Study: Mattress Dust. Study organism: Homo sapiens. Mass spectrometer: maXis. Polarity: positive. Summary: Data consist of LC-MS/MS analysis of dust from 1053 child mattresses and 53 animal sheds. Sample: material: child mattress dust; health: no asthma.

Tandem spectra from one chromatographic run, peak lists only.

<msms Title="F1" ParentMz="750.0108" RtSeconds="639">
<mz>133.086 144.076 166.088 177.112 178.114 188.101 210.115 221.136 232.130 265.166 276.160 333.185 377.215 419.224 421.236 485.334 701.398 745.423</mz>
<intensity>100 53 77 90 21 32 24 21 19 16 16 29 31 21 22 24 21 22</intensity>
</msms>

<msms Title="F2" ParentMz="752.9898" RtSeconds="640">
<mz>133.087 144.078 166.090 177.113 178.114 188.101 210.120 265.165 377.210 421.238 507.277 701.358 752.991</mz>
<intensity>5 7 7 7 3 3 5 5 5 6 4 3 100</intensity>
</msms>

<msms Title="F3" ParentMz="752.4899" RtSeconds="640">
<mz>133.087 144.075 166.092 177.108 188.102 210.111 221.139 243.117 265.163 377.218 516.357 750.016 752.487</mz>
<intensity>6 9 4 7 3 3 4 4 3 6 3 6 100</intensity>
</msms>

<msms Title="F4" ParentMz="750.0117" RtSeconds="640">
<mz>133.086 144.077 155.104 166.089 169.197 177.112 188.103 210.115 221.142 232.129 377.216 421.237</mz>
<intensity>100 41 23 39 16 52 22 17 16 15 14 20</intensity>
</msms>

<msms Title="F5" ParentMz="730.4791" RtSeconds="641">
<mz>133.085 144.078 166.089 177.109 178.116 188.101 199.091 221.140 289.158 333.191 375.188 377.218 419.224 421.237 515.352 523.281 730.474</mz>
<intensity>10 6 8 8 3 2 2 2 2 3 2 4 2 3 2 2 100</intensity>
</msms>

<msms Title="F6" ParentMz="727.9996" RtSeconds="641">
<mz>117.090 124.082 133.086 144.076 146.093 155.099 166.089 177.112 178.114 188.102 210.113 221.137 232.128 243.155 254.143 265.166 289.167 333.187 336.257 341.339 358.272 377.212 455.335 469.350 479.244 529.361 551.312 727.999</mz>
<intensity>14 14 92 86 17 16 100 86 16 41 23 40 23 18 24 18 14 36 14 34 22 65 18 16 15 16 14 19</intensity>
</msms>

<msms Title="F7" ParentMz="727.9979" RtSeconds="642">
<mz>102.067 117.093 133.086 134.088 144.077 155.097 166.089 177.112 178.115 188.104 210.117 221.136 232.128 243.120 265.163 287.147 375.201 377.219 378.212 421.236 483.352 499.363 529.371</mz>
<intensity>17 17 100 14 92 16 94 98 29 46 24 41 14 15 16 19 14 50 17 22 16 14 15</intensity>
</msms>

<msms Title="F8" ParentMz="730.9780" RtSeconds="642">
<mz>133.088 144.077 166.089 177.109 188.102 210.110 221.137 254.143 314.249 333.192 378.217 419.219 421.239 422.244 457.315 730.976</mz>
<intensity>11 6 7 9 5 4 3 2 2 4 2 3 4 2 3 100</intensity>
</msms>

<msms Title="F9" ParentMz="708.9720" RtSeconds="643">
<mz>133.086 144.077 166.088 175.097 177.114 188.102 210.111 221.136 254.147 333.190 336.255 377.212 421.239 422.246 471.332 613.332 705.973 708.964</mz>
<intensity>5 6 9 2 8 5 3 4 2 4 2 6 3 4 3 3 2 100</intensity>
</msms>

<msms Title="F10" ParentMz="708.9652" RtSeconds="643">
<mz>133.086 144.076 166.090 175.095 177.112 178.117 188.104 210.113 211.116 221.135 232.129 333.186 377.210 421.234 457.310 499.361 543.387 701.388 706.493 707.207 708.964</mz>
<intensity>4 7 4 1 5 2 1 2 2 2 2 2 3 2 1 1 1 3 2 1 100</intensity>
</msms>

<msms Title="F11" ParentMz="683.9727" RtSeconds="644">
<mz>124.079 133.086 144.078 166.090 177.111 183.209 188.101 210.116 221.137 232.128 254.144 289.158 333.191 377.211 378.214 419.227 421.239 457.316 499.366 543.385</mz>
<intensity>19 100 61 42 96 15 31 28 37 20 20 17 20 39 15 13 26 18 14 13</intensity>
</msms>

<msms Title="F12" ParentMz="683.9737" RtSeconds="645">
<mz>102.064 117.091 124.081 133.086 134.092 144.077 166.090 177.112 178.117 188.103 210.114 221.137 232.127 254.145 289.167 333.189 375.197 377.218 419.226 421.238 463.256 500.352 643.479 657.367</mz>
<intensity>16 18 19 100 15 47 39 49 12 28 30 31 12 11 12 26 14 25 14 17 14 10 12 10</intensity>
</msms>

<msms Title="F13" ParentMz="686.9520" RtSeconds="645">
<mz>133.087 144.078 166.090 177.111 178.117 188.102 210.118 221.137 333.190 334.198 377.217 421.242 471.328 543.386 613.326 657.365 686.951</mz>
<intensity>5 8 7 6 2 3 2 3 2 2 3 4 2 1 2 2 100</intensity>
</msms>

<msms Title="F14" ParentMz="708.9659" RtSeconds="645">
<mz>133.088 144.076 166.088 177.109 188.100 210.117 221.141 333.189 377.216 708.966</mz>
<intensity>9 12 5 4 5 9 5 8 11 100</intensity>
</msms>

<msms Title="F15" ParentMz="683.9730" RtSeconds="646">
<mz>133.087 134.089 144.076 166.089 175.095 177.111 188.101 199.093 221.138 232.127 254.136 333.188 334.196 336.249 377.217 378.222 391.190 421.244 463.250 485.345 569.311 639.352 657.353</mz>
<intensity>97 15 59 76 23 64 58 16 31 27 25 44 18 17 100 21 23 35 25 29 18 16 20</intensity>
</msms>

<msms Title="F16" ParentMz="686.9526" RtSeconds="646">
<mz>133.086 144.076 166.090 177.112 188.104 221.138 232.132 289.163 377.217 419.224 421.239 485.342 657.365 686.951</mz>
<intensity>9 3 3 6 4 3 3 2 6 2 3 2 3 100</intensity>
</msms>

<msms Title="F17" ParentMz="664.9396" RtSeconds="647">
<mz>131.070 133.086 144.077 166.090 177.113 188.102 210.114 221.137 232.126 289.160 305.158 333.184 377.210 421.244 427.301 435.225 463.253 471.333 485.349 499.365 507.274 514.380 664.939</mz>
<intensity>1 6 6 7 6 5 3 3 1 2 1 3 3 2 2 1 2 2 3 2 1 2 100</intensity>
</msms>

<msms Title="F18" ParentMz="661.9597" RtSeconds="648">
<mz>102.066 117.092 133.086 144.077 155.097 166.090 177.112 188.102 210.116 221.137 309.193 333.188 375.205 377.214 378.214 421.237 422.243 501.349 639.350 657.366 659.473</mz>
<intensity>13 15 89 81 12 35 100 24 18 19 14 34 17 35 17 30 14 12 12 28 55</intensity>
</msms>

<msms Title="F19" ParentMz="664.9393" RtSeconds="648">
<mz>133.086 134.087 144.076 166.089 177.113 188.102 210.118 221.141 232.125 265.169 333.191 377.218 378.218 419.223 421.241 422.247 499.349 613.333 663.425 664.938</mz>
<intensity>4 2 8 5 7 2 2 3 3 2 4 3 2 2 3 2 2 2 2 100</intensity>
</msms>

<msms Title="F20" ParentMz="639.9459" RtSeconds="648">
<mz>122.062 131.068 133.087 144.078 146.093 155.098 166.089 177.113 188.102 199.124 210.115 221.138 232.124 265.170 276.154 309.189 312.295 333.189 377.215 385.252 419.229 421.240 422.244 427.303 443.299 455.331 463.250 465.281 515.355 614.346</mz>
<intensity>13 15 100 63 15 13 62 80 27 15 40 26 20 15 18 14 15 22 47 15 13 27 16 15 15 15 16 19 22 16</intensity>
</msms>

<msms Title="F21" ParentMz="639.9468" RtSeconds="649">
<mz>102.067 117.091 124.079 133.086 134.089 144.077 166.091 177.112 188.103 221.141 265.164 289.161 333.192 334.197 336.257 377.215 385.368 421.240 422.251 463.253 465.270 507.280 557.405 613.338</mz>
<intensity>14 16 15 92 14 47 77 100 45 30 15 18 19 13 14 43 16 29 12 14 13 14 14 16</intensity>
</msms>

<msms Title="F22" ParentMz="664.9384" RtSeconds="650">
<mz>133.088 144.080 166.089 177.116 333.187 664.937</mz>
<intensity>11 10 9 7 7 100</intensity>
</msms>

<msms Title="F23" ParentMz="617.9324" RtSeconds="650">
<mz>133.086 144.077 155.095 166.090 177.112 188.102 221.136 232.132 289.162 331.179 333.190 377.213 413.275 419.230 421.239 443.296 465.266 469.355 471.320 485.346 513.374 569.306 613.341 614.343 615.443</mz>
<intensity>52 42 8 31 44 16 14 8 9 9 15 17 9 13 9 8 14 10 11 10 12 8 10 11 100</intensity>
</msms>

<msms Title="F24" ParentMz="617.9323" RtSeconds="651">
<mz>102.064 117.090 133.086 144.076 166.088 177.112 188.103 221.136 289.160 333.188 358.775 377.213 419.220 421.241 443.296 499.359 513.394 525.296 543.369 569.311 613.340 615.442</mz>
<intensity>12 12 100 84 37 60 12 17 11 21 9 37 9 18 9 11 13 9 9 9 19 75</intensity>
</msms>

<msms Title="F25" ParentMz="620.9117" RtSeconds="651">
<mz>133.086 144.076 166.091 177.113 188.102 221.139 333.186 349.183 377.214 419.223 421.241 485.342 613.331 614.338 620.912</mz>
<intensity>6 8 3 5 3 2 2 1 2 3 4 1 2 2 100</intensity>
</msms>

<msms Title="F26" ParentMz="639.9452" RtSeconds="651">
<mz>102.066 133.086 144.076 166.089 177.111 188.104 210.118 221.134 333.186 377.210 421.232</mz>
<intensity>34 84 37 71 100 33 20 31 21 36 28</intensity>
</msms>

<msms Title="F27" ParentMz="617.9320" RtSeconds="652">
<mz>117.092 124.079 133.086 134.089 144.076 166.089 177.112 188.104 210.115 221.140 333.192 375.205 377.215 419.221 421.237 427.295 499.355 557.413 569.311 611.320 613.337 615.444</mz>
<intensity>11 12 100 14 48 49 38 26 11 16 18 11 21 15 20 12 13 12 11 14 21 50</intensity>
</msms>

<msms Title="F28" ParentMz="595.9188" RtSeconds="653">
<mz>102.070 133.086 144.075 155.096 166.091 177.111 188.100 189.102 199.123 221.140 265.166 287.145 305.156 333.184 377.211 378.210 421.238 422.254 427.299 443.294 455.327 499.357 525.293 551.300 569.315</mz>
<intensity>16 100 46 18 54 66 34 13 15 55 20 13 14 44 33 21 19 16 18 15 15 17 21 15 26</intensity>
</msms>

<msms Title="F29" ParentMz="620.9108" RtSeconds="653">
<mz>133.085 144.076 177.111 333.189 421.236 508.271 620.910</mz>
<intensity>7 4 7 7 5 3 100</intensity>
</msms>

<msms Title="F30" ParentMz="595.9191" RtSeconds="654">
<mz>102.069 117.090 124.084 133.086 134.089 144.076 155.098 166.090 177.112 188.102 199.092 199.122 221.137 289.157 333.189 375.205 377.212 419.221 421.241 422.239 471.327 499.355 513.380 525.295 529.377 569.315</mz>
<intensity>12 11 13 50 22 45 16 39 100 21 10 16 33 13 48 9 31 10 32 10 10 11 12 18 10 15</intensity>
</msms>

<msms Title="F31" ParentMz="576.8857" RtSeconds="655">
<mz>133.087 144.077 166.089 177.111 188.103 210.115 221.141 377.210 421.237 525.290 567.299 569.319 576.886</mz>
<intensity>5 10 6 4 3 4 2 3 2 4 2 4 100</intensity>
</msms>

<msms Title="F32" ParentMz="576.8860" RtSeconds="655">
<mz>133.087 144.078 166.088 177.111 287.156 333.187 377.213 471.331 569.310 576.884</mz>
<intensity>10 6 4 6 4 9 6 4 5 100</intensity>
</msms>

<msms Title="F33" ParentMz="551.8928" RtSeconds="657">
<mz>102.068 133.086 144.075 146.094 155.098 166.089 175.098 177.112 210.117 221.140 265.161 333.188 377.212 463.250 481.261 501.338 526.293</mz>
<intensity>15 88 39 17 23 46 18 100 19 32 13 23 39 18 19 13 16</intensity>
</msms>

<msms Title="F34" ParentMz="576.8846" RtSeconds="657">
<mz>144.077 377.205 576.884</mz>
<intensity>12 13 100</intensity>
</msms>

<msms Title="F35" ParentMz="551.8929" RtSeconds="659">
<mz>102.068 122.063 124.079 133.086 144.077 166.088 177.111 221.135 333.183 377.215 421.242 525.288</mz>
<intensity>25 23 16 100 49 27 80 16 18 24 15 25</intensity>
</msms>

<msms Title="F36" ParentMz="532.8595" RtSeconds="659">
<mz>133.089 144.076 177.110 378.214 525.284 532.856</mz>
<intensity>6 9 5 6 4 100</intensity>
</msms>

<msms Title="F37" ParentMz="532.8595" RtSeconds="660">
<mz>144.077 166.089 177.115 421.246 525.283 532.858</mz>
<intensity>7 6 9 7 12 100</intensity>
</msms>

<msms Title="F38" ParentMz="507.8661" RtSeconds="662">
<mz>133.086 144.077 166.089 177.112 221.137 377.213 421.231 455.360 481.259</mz>
<intensity>100 35 32 78 23 38 23 32 44</intensity>
</msms>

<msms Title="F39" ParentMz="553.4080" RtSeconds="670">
<mz>553.406</mz>
<intensity>100</intensity>
</msms>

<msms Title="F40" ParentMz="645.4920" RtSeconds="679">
<mz>643.481 645.492</mz>
<intensity>1 100</intensity>
</msms>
